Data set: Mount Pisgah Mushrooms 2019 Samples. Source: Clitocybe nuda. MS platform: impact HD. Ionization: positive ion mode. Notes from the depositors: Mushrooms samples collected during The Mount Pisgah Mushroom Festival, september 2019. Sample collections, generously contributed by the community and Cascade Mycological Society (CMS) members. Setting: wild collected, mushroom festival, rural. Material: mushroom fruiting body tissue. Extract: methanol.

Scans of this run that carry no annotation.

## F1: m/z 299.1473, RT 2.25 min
• 70.031 | 9.3
• 84.049 | 10.1
• 86.065 | 15.8
• 94.994 | 100.0
• 98.066 | 11.1
• 102.025 | 12.7
• 105.039 | 7.5
• 110.042 | 19.1
• 113.006 | 75.0
• 116.042 | 13.5
• 120.054 | 24.8
• 129.075 | 10.3
• 143.093 | 7.4
• 157.109 | 8.4
• 158.094 | 90.2
• 263.123 | 9.9
• 281.136 | 28.0
• 297.117 | 9.1

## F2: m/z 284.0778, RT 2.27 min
• 160.016 | 4.8
• 210.073 | 3.0
• 238.069 | 100.0
• 239.072 | 14.4
• 284.078 | 20.4

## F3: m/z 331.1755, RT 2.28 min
• 70.031 | 28.9
• 84.049 | 10.6
• 86.064 | 30.6
• 110.043 | 74.5
• 116.042 | 31.4
• 120.053 | 100.0
• 129.076 | 27.5
• 136.050 | 16.5
• 156.053 | 22.1
• 173.106 | 39.2
• 174.056 | 10.2
• 187.123 | 13.3
• 188.049 | 13.6
• 195.068 | 11.6
• 235.102 | 28.1
• 239.096 | 11.4
• 253.113 | 15.9
• 318.143 | 19.6

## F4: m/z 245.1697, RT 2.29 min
• 69.035 | 5.9
• 70.031 | 3.9
• 84.012 | 5.4
• 84.049 | 13.8
• 84.997 | 2.1
• 86.065 | 100.0
• 87.069 | 4.8
• 105.041 | 2.8
• 112.058 | 2.1
• 129.076 | 3.2
• 132.075 | 2.8
• 170.037 | 3.9
• 197.051 | 18.0
• 198.053 | 2.5
• 215.065 | 11.1

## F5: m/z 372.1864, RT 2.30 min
• 86.065 | 4.2
• 110.042 | 6.0
• 127.006 | 85.7
• 128.009 | 6.1
• 129.076 | 4.4
• 145.018 | 24.0
• 223.109 | 5.2
• 251.105 | 54.3
• 252.109 | 8.8
• 269.117 | 100.0
• 270.120 | 13.6
• 271.116 | 4.1
• 285.113 | 3.6
• 324.180 | 8.6
• 328.194 | 61.4
• 329.197 | 11.2
• 330.194 | 3.5
• 370.192 | 6.0

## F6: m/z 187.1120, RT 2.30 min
• 70.031 | 3.6
• 79.020 | 5.6
• 81.038 | 11.6
• 83.053 | 4.3
• 85.975 | 3.8
• 91.023 | 9.8
• 95.020 | 6.0
• 99.991 | 10.3
• 105.042 | 3.9
• 109.073 | 4.0
• 115.025 | 4.0
• 118.037 | 14.9
• 127.006 | 100.0
• 128.009 | 6.4
• 143.049 | 4.1
• 146.033 | 3.6
• 157.053 | 13.3
• 185.086 | 48.8

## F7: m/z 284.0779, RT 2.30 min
• 70.031 | 6.6
• 84.048 | 4.9
• 86.065 | 7.9
• 110.042 | 7.3
• 116.043 | 9.1
• 122.045 | 4.0
• 129.076 | 9.7
• 143.093 | 2.4
• 160.016 | 4.7
• 167.069 | 3.3
• 178.031 | 2.3
• 210.071 | 2.9
• 220.057 | 2.2
• 236.160 | 2.6
• 238.070 | 100.0
• 239.073 | 14.3
• 265.139 | 5.8
• 284.079 | 17.5

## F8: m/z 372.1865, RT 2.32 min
• 110.042 | 7.3
• 127.006 | 99.8
• 128.008 | 4.9
• 129.002 | 4.4
• 145.018 | 31.3
• 223.109 | 5.1
• 251.105 | 62.4
• 252.108 | 9.1
• 253.102 | 3.4
• 269.117 | 100.0
• 270.120 | 14.9
• 271.114 | 5.7
• 285.113 | 3.7
• 324.181 | 9.7
• 328.194 | 62.4
• 329.198 | 10.4
• 330.193 | 3.4
• 370.187 | 4.4

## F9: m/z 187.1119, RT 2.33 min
• 69.024 | 6.7
• 74.027 | 16.4
• 79.022 | 10.9
• 81.037 | 25.3
• 84.048 | 10.0
• 91.024 | 8.9
• 94.019 | 9.3
• 99.991 | 19.8
• 105.040 | 9.2
• 118.039 | 6.4
• 121.073 | 6.8
• 123.091 | 6.9
• 127.006 | 100.0
• 130.038 | 12.8
• 144.021 | 8.5
• 146.033 | 7.0
• 157.051 | 17.9
• 185.087 | 34.4

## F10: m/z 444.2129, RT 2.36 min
• 70.030 | 12.7
• 86.065 | 20.1
• 116.043 | 13.9
• 127.006 | 18.0
• 129.076 | 19.3
• 169.111 | 14.8
• 187.087 | 21.8
• 216.080 | 11.6
• 227.107 | 13.2
• 309.115 | 89.3
• 310.118 | 17.4
• 323.131 | 11.0
• 341.142 | 100.0
• 342.145 | 17.8
• 343.156 | 17.9
• 367.123 | 18.4
• 400.218 | 26.3
• 402.233 | 24.6

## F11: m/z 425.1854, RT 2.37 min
• 110.042 | 7.1
• 116.042 | 23.4
• 120.053 | 20.0
• 132.054 | 8.9
• 162.069 | 7.9
• 198.071 | 19.7
• 228.084 | 10.2
• 244.080 | 7.1
• 246.096 | 16.6
• 247.101 | 7.8
• 263.124 | 12.0
• 264.108 | 100.0
• 265.113 | 18.6
• 341.139 | 65.0
• 342.142 | 13.7
• 389.163 | 49.0
• 390.165 | 11.5
• 407.174 | 8.2

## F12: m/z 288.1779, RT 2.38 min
• 70.031 | 14.9
• 72.047 | 37.2
• 84.012 | 6.3
• 84.048 | 24.8
• 86.065 | 25.8
• 110.043 | 15.9
• 112.059 | 10.2
• 116.041 | 7.2
• 120.053 | 25.0
• 129.076 | 100.0
• 130.024 | 6.5
• 130.078 | 8.9
• 132.076 | 10.4
• 143.093 | 11.3
• 170.074 | 14.2
• 185.077 | 6.2
• 195.094 | 10.4
• 242.159 | 6.8
